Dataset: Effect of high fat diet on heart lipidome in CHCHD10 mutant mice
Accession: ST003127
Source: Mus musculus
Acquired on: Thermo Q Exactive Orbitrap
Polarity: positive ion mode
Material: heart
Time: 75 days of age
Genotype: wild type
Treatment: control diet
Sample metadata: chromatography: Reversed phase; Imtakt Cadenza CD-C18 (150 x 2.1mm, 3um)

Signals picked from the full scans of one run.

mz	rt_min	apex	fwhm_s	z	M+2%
867.654	17.37	9.8e5	7	-	-
749.615	17.39	1.2e6	9	-	-
930.604	17.41	3.3e6	8	1	-
784.523	17.41	2.0e6	8	-	-
913.578	17.41	1.9e6	8	-	-
751.600	17.41	9.0e5	9	-	-
744.556	17.41	8.4e5	8	-	-
850.556	17.43	2.3e6	14	1	-
784.680	17.43	1.2e6	7	-	-
838.612	17.43	1.1e6	10	-	-
856.582	17.45	3.4e6	14	-	-
391.283	17.45	1.1e6	26	-	-
858.588	17.45	8.8e5	8	-	-
823.544	17.45	8.6e5	12	-	-
652.537	17.45	8.5e5	12	-	-
716.557	17.49	3.6e6	14	1	-
911.561	17.49	3.0e6	10	1	-
753.668	17.49	1.2e6	8	-	-
872.553	17.49	9.2e5	6	-	-
739.573	17.49	7.5e5	9	-	-
869.611	17.49	6.5e5	7	-	-
815.538	17.49	5.9e5	8	-	-
731.605	17.49	5.1e5	7	-	-
766.631	17.51	2.9e6	8	-	-
814.611	17.51	8.5e5	10	-	-
577.575	17.51	2.3e5	6	-	-
815.573	17.53	2.9e6	8	-	-
857.584	17.53	1.4e6	17	-	-
818.566	17.55	2.4e6	8	1	-
757.636	17.55	1.3e6	8	1	-
1191.771	17.55	1.0e6	8	1	-
738.621	17.55	7.6e5	8	-	-
918.686	17.55	6.6e5	9	-	-
774.590	17.57	3.2e6	12	-	-
738.505	17.57	2.0e6	7	1	-
792.665	17.57	1.9e6	7	1	-
918.605	17.57	1.4e6	8	1	-
641.549	17.57	1.3e6	10	-	-
868.603	17.57	9.7e5	21	-	-
864.574	17.57	6.9e5	10	-	-
780.588	17.57	6.0e5	8	-	-
575.503	17.58	1.4e6	9	1	-
651.533	17.58	1.0e6	35	-	-
372.318	17.60	9.4e5	44	-	-
586.437	17.60	2.9e5	8	-	-
762.543	17.62	7.4e5	10	-	-
364.260	17.64	1.9e6	10	-	-
848.614	17.64	1.0e6	10	-	-
719.530	17.64	9.8e5	10	-	-
429.372	17.64	6.2e5	10	-	-
385.273	17.66	3.8e6	13	1	-
518.493	17.66	1.8e6	9	1	-
536.504	17.66	1.3e6	9	1	-
527.296	17.66	1.3e6	7	-	-
532.411	17.66	7.4e5	18	-	-
804.552	17.68	3.7e6	14	1	-
747.601	17.68	2.5e6	10	-	-
886.630	17.68	2.4e6	18	1	-
526.292	17.68	2.3e6	14	-	-
508.281	17.70	3.0e6	13	1	-
601.518	17.70	1.2e6	10	1	-
805.642	17.70	1.0e6	8	-	-
768.002	17.70	3.2e5	8	-	-
807.636	17.72	2.2e6	8	1	-
338.341	17.72	2.3e5	7	-	-
531.407	17.74	2.4e6	31	-	-
861.546	17.74	7.1e5	14	-	-
633.523	17.76	3.4e6	10	1	-
875.661	17.76	2.1e6	8	1	-
390.276	17.76	6.7e5	7	-	-
920.600	17.78	3.5e6	9	1	25
812.498	17.78	3.2e6	8	1	-
780.632	17.78	9.0e5	5	-	-
954.607	17.79	1.8e6	7	1	-
764.555	17.79	1.2e6	6	-	-
860.542	17.79	1.1e6	14	-	-
830.566	17.79	1.0e6	6	-	-
932.623	17.87	3.6e6	11	-	-
591.533	17.87	1.8e6	8	-	-
436.776	17.91	8.1e5	11	-	-
655.566	17.95	2.8e6	10	1	-
800.556	17.99	3.1e6	8	-	-
538.163	18.01	2.0e6	7	-	-
718.574	18.01	1.4e6	6	-	-
788.515	18.01	1.3e6	11	-	-
570.547	18.04	2.9e6	8	-	-
780.591	18.04	2.7e6	9	1	-
651.533	18.04	1.8e6	10	-	-
791.577	18.06	2.0e6	10	-	-
765.526	18.06	1.4e6	6	-	-
391.283	18.06	1.2e6	8	-	-
814.532	18.08	3.3e6	7	1	-
807.571	18.08	1.8e6	14	-	-
627.533	18.08	1.4e6	10	-	-
832.585	18.08	1.3e6	6	-	-
767.577	18.10	2.9e6	11	-	-
733.547	18.10	2.0e6	8	-	-
531.407	18.10	1.3e6	14	-	-
806.604	18.12	4.2e6	8	1	-
372.319	18.12	1.2e6	11	-	-
508.581	18.14	1.3e6	6	-	-
796.581	18.16	1.2e6	8	-	-
583.508	18.18	1.9e6	7	-	-
780.553	18.18	1.6e6	13	-	-
484.282	18.18	1.1e6	3	-	-
735.484	18.20	1.9e6	5	-	-
865.577	18.22	1.4e6	8	-	-
890.654	18.22	1.3e6	9	-	-
798.540	18.24	4.2e6	11	1	-
609.522	18.24	7.8e5	7	-	-
799.602	18.25	2.1e6	9	-	-
605.549	18.27	2.5e6	9	-	-
780.588	18.27	2.4e6	13	-	-
760.042	18.27	1.8e6	5	-	-
512.530	18.29	4.3e6	10	-	-
753.587	18.29	2.1e6	7	-	-
530.541	18.31	3.4e6	8	-	-
495.526	18.33	2.2e6	7	-	-
821.585	18.37	1.7e6	22	-	-
900.594	18.39	3.1e6	8	1	-
862.631	18.45	3.9e6	16	1	-
369.352	18.45	1.8e6	10	-	-
1087.736	18.45	1.7e6	8	-	-
792.433	18.48	3.6e6	10	-	-
792.412	18.48	2.0e6	7	-	-
767.540	18.48	1.4e6	13	-	-
770.605	18.52	3.1e6	15	1	-
879.657	18.52	3.0e6	10	-	-
830.509	18.54	3.2e6	16	1	-
779.577	18.54	2.4e6	10	-	-
759.573	18.56	1.2e6	9	-	-
809.648	18.58	3.7e6	9	-	-
815.622	18.60	3.2e6	14	-	-
866.587	18.60	1.4e6	14	-	-
383.330	18.60	6.7e5	10	-	-
579.535	18.64	3.5e6	8	1	-
738.541	18.64	2.2e6	8	1	-
816.575	18.66	1.2e6	17	-	-
786.481	18.67	3.3e6	10	-	-
756.587	18.67	1.1e6	10	-	-
844.651	18.67	1.1e6	10	-	-
838.558	18.67	1.1e6	7	-	-
769.593	18.67	1.1e6	9	-	-
867.594	18.67	1.0e6	8	-	-
767.576	18.67	8.2e5	12	-	-
908.597	18.69	2.0e6	8	-	-
798.596	18.71	2.4e6	14	-	-
742.573	18.71	9.3e5	25	-	-
802.572	18.73	1.2e6	9	-	-
797.587	18.75	2.1e6	9	-	-
870.595	18.75	1.4e6	5	-	-
841.582	18.75	1.0e6	13	-	-
909.604	18.75	1.0e6	12	-	-
702.541	18.75	9.9e5	9	-	-
702.580	18.75	6.7e5	9	-	-
382.404	18.75	6.6e5	8	-	-
833.585	18.77	3.6e6	9	-	-
783.572	18.77	2.7e6	20	-	-
856.580	18.77	2.4e6	10	1	-
798.538	18.77	1.8e6	7	-	-
799.542	18.77	1.5e6	5	-	-
550.628	18.77	1.4e6	14	-	-
759.573	18.77	1.0e6	6	-	-
756.550	18.77	9.4e5	6	-	-
609.524	18.77	8.1e5	9	-	-
884.614	18.79	2.0e6	7	-	-
740.521	18.79	1.5e6	7	-	-
779.569	18.79	8.8e5	5	-	-
1185.736	18.79	5.9e5	7	-	-
338.342	18.79	2.9e5	7	-	-
577.519	18.81	1.4e6	12	1	-
888.646	18.81	1.4e6	9	1	-
803.576	18.81	6.4e5	8	-	-
846.634	18.83	3.1e6	7	1	-
337.274	18.83	9.7e5	7	-	-
806.510	18.85	3.2e6	15	1	-
870.674	18.87	3.5e6	13	-	-
821.585	18.89	6.4e5	11	-	-
604.604	18.89	5.8e5	5	-	-
738.544	18.90	4.4e6	10	1	-
806.604	18.90	1.4e6	11	-	-
632.524	18.90	4.9e5	13	-	-
855.657	18.92	2.7e6	9	-	-
784.664	18.92	1.1e6	9	-	-
773.567	18.92	1.1e6	7	-	-
838.539	18.94	2.0e6	5	-	-
926.608	18.94	1.1e6	10	-	-
341.304	18.94	6.6e5	11	-	-
732.554	18.96	1.5e6	9	-	-
875.576	18.96	1.5e6	10	-	-
653.549	18.98	1.2e6	10	-	-
764.560	19.00	2.2e6	9	1	-
728.599	19.00	1.7e6	6	-	-
669.333	19.00	1.4e6	6	-	-
599.502	19.00	1.1e6	8	-	-
740.551	19.00	8.9e5	6	-	-
762.544	19.00	8.2e5	9	-	-
874.573	19.02	2.8e6	10	-	-
850.573	19.02	1.4e6	7	1	-
816.549	19.04	1.1e6	8	-	-
733.560	19.04	6.5e5	9	-	-
647.503	19.06	4.0e6	10	1	-
814.540	19.06	2.6e6	9	1	-
816.585	19.06	1.1e6	8	-	-
894.667	19.06	7.3e5	6	-	-
766.572	19.08	3.0e6	8	1	-
832.584	19.08	2.3e6	12	1	-
767.604	19.08	1.7e6	7	-	-
600.506	19.08	4.6e5	8	-	-
737.576	19.08	2.8e5	6	-	-
771.608	19.10	4.2e6	8	-	-
846.596	19.10	1.4e6	5	1	-
856.582	19.10	7.7e5	6	-	-
783.638	19.10	4.3e5	8	-	-
560.501	19.12	2.0e6	7	-	-
744.623	19.12	1.5e6	5	-	-
824.553	19.12	1.2e6	9	-	-
782.507	19.12	1.1e6	9	-	-
830.681	19.12	1.0e6	9	-	-
808.621	19.12	9.2e5	8	-	-
797.653	19.14	3.2e6	9	1	-
820.523	19.14	6.8e5	14	-	-
791.568	19.14	6.0e5	8	-	-
708.557	19.15	1.4e6	9	1	-
845.674	19.15	9.1e5	10	-	-
742.573	19.15	8.2e5	14	-	-
639.640	19.15	8.1e5	7	-	-
502.498	19.15	7.0e5	8	-	-
509.285	19.15	5.8e5	9	-	-
829.679	19.17	1.7e6	10	-	-
801.548	19.17	9.2e5	12	-	-
582.557	19.17	7.8e5	10	-	-
576.474	19.17	7.0e5	9	-	-
385.273	19.19	2.9e6	8	1	-
582.508	19.19	1.7e6	9	-	-
392.292	19.19	1.4e6	8	1	-
625.624	19.19	7.1e5	9	-	-
264.268	19.19	2.2e5	7	-	-
814.509	19.21	4.4e6	13	1	20
1004.794	19.21	1.6e6	9	1	-
522.597	19.21	1.6e6	10	1	-
775.545	19.21	1.3e6	15	-	-
583.512	19.21	1.0e6	5	-	-
547.472	19.21	6.5e5	6	-	-
611.539	19.21	6.0e5	8	-	-
743.576	19.21	3.1e5	13	-	-
508.282	19.23	2.0e6	10	-	-
526.293	19.23	1.9e6	10	1	-
863.664	19.23	1.3e6	6	-	-
714.541	19.23	1.0e6	8	-	-
842.589	19.23	8.5e5	14	-	-
769.587	19.23	6.1e5	13	-	-
726.544	19.25	1.3e6	8	1	-
746.676	19.25	9.4e5	5	-	-
868.604	19.25	8.2e5	15	-	-
774.545	19.27	2.0e6	17	-	-
684.556	19.29	2.7e6	10	1	-
768.584	19.29	1.7e6	13	-	-
536.165	19.29	2.2e5	7	-	-
859.600	19.31	6.2e5	5	-	-
551.631	19.31	5.0e5	20	-	-
876.587	19.33	2.1e6	7	1	-
586.521	19.33	1.6e6	10	1	-
609.528	19.33	1.0e6	16	-	-
1178.761	19.35	3.6e6	9	1	27
573.488	19.35	1.3e6	12	1	-
848.651	19.35	7.0e5	17	-	-
1161.732	19.37	3.0e6	10	1	26
1143.723	19.37	1.1e6	7	1	-
895.690	19.38	3.0e6	10	1	25
532.411	19.38	1.0e6	21	-	-
708.557	19.38	1.0e6	12	1	-
805.591	19.38	7.8e5	8	-	-
623.504	19.38	7.5e5	12	-	-
690.577	19.38	6.2e5	7	-	-
608.572	19.38	2.7e5	14	-	-
804.625	19.40	2.6e6	10	1	-
608.525	19.40	2.1e6	17	-	-
766.611	19.40	1.9e6	10	1	-
881.675	19.40	1.3e6	10	1	-
632.525	19.40	8.0e5	10	-	-
1147.327	19.40	2.9e5	7	-	-
764.559	19.42	1.8e6	6	-	-
629.550	19.42	1.2e6	7	-	-
808.621	19.42	1.1e6	15	-	-
914.659	19.42	1.0e6	6	-	-
832.522	19.44	4.1e6	10	1	22
781.586	19.44	2.4e6	17	-	-
756.582	19.44	1.1e6	10	-	-
524.576	19.46	1.6e6	10	1	-
846.635	19.46	8.0e5	8	-	-
742.611	19.46	6.7e5	5	-	-
851.488	19.46	5.6e5	8	-	-
531.407	19.48	2.5e6	36	-	-
876.644	19.48	9.8e5	7	1	-
814.537	19.48	7.6e5	6	-	-
732.553	19.50	1.9e6	10	1	-
686.557	19.50	7.1e5	6	-	-
716.595	19.50	6.0e5	7	-	-
662.948	19.50	4.5e5	7	-	-
338.341	19.50	3.6e5	14	-	-
676.526	19.54	3.8e6	9	1	-
708.511	19.54	3.3e6	8	1	-
1186.763	19.54	2.5e6	6	-	-
960.768	19.54	1.9e6	12	1	-
707.490	19.54	1.9e6	7	-	-
722.528	19.54	1.4e6	6	-	-
848.272	19.54	1.3e6	6	1	58
738.583	19.54	1.2e6	8	-	-
749.531	19.54	6.2e5	7	-	-
685.436	19.56	1.5e6	6	-	-
617.512	19.56	1.4e6	7	1	-
853.680	19.56	1.2e6	5	-	-
637.555	19.56	9.0e5	13	-	-
551.313	19.56	7.6e5	7	-	-
502.292	19.56	7.3e5	6	-	-
484.282	19.56	4.8e5	7	-	-
607.390	19.58	1.8e6	9	1	-
721.505	19.58	1.6e6	8	-	-
706.493	19.58	8.9e5	8	-	-
611.540	19.60	1.9e6	8	-	-
490.425	19.62	3.3e6	13	1	-
793.632	19.62	1.6e6	16	-	-
710.567	19.62	3.9e5	10	-	-
473.398	19.63	4.1e6	10	1	-
827.636	19.63	2.1e6	13	-	-
801.560	19.65	1.6e6	17	-	-
889.732	19.67	6.8e5	8	-	-
799.605	19.69	1.5e6	8	-	-
846.666	19.69	1.3e6	13	-	-
773.586	19.69	9.9e5	12	-	-
800.103	19.71	2.3e6	9	-	-
788.777	19.71	1.2e6	14	-	-
742.611	19.71	9.3e5	12	-	-
846.607	19.71	9.1e5	8	-	-
844.605	19.73	2.8e6	13	-	-
890.662	19.73	1.2e6	10	1	-
745.621	19.73	8.8e5	14	-	-
536.612	19.75	3.9e6	10	1	-
540.534	19.75	1.5e6	8	-	-
943.720	19.75	1.0e6	8	-	-
758.568	19.79	2.1e6	13	-	-
833.650	19.81	3.7e6	15	-	-
625.518	19.81	2.5e6	10	1	7
783.625	19.81	1.9e6	12	-	-
655.564	19.81	1.1e6	9	-	-
1195.755	19.81	1.0e6	10	1	-
385.273	19.81	7.0e5	13	-	-
842.564	19.81	6.2e5	5	-	-
670.187	19.81	6.0e5	5	-	-
818.562	19.83	3.8e6	12	1	-
781.591	19.83	3.6e6	8	-	-
734.605	19.83	2.0e6	9	1	-
852.586	19.83	1.5e6	12	1	-
834.537	19.83	7.1e5	8	-	-
836.544	19.83	6.1e5	7	-	-
795.608	19.83	5.2e5	13	-	-
383.330	19.83	4.3e5	6	-	-
608.524	19.83	4.0e5	5	-	-
313.273	19.85	1.4e6	9	1	-
388.342	19.85	7.9e5	191	-	-
611.185	19.85	4.0e5	36	-	-
750.538	19.87	3.8e6	10	1	-
872.650	19.87	2.4e6	8	1	-
552.534	19.87	2.2e6	9	1	-
834.652	19.87	1.7e6	15	1	-
641.513	19.87	1.4e6	10	1	26
649.518	19.87	6.8e5	15	1	-
868.605	19.87	6.7e5	14	1	-
587.539	19.87	5.4e5	6	-	-
553.368	19.87	5.3e5	6	-	-
560.471	19.87	4.7e5	7	-	-
806.641	19.87	4.3e5	7	-	-
812.552	19.87	4.3e5	7	-	-
766.511	19.87	3.8e5	8	-	-
894.623	19.87	3.6e5	12	-	-
623.503	19.87	3.4e5	6	-	-
596.610	19.88	2.3e6	9	1	-
595.588	19.88	2.2e6	10	1	-
575.490	19.88	1.9e6	10	1	-
282.279	19.88	1.8e6	10	1	-
916.744	19.88	1.7e6	9	1	-
823.604	19.88	1.3e6	24	-	-
748.612	19.88	3.6e5	6	-	-
766.539	19.88	2.5e5	8	-	-
1074.062	19.90	4.3e6	8	1	35
610.624	19.90	4.2e6	10	1	9
534.524	19.90	2.9e6	10	1	-
581.572	19.90	2.4e6	10	1	-
679.469	19.90	2.1e6	10	-	-
1096.044	19.90	2.0e6	7	1	-
574.516	19.90	7.5e5	8	1	-
281.294	19.90	7.0e5	8	-	-
692.641	19.90	5.7e5	10	-	-
564.534	19.90	3.9e5	6	-	-
748.526	19.90	3.4e5	17	-	-
653.549	19.90	3.0e5	8	-	-
794.686	19.90	2.9e5	6	-	-
582.594	19.92	2.9e6	10	1	-
705.485	19.92	2.1e6	10	1	30
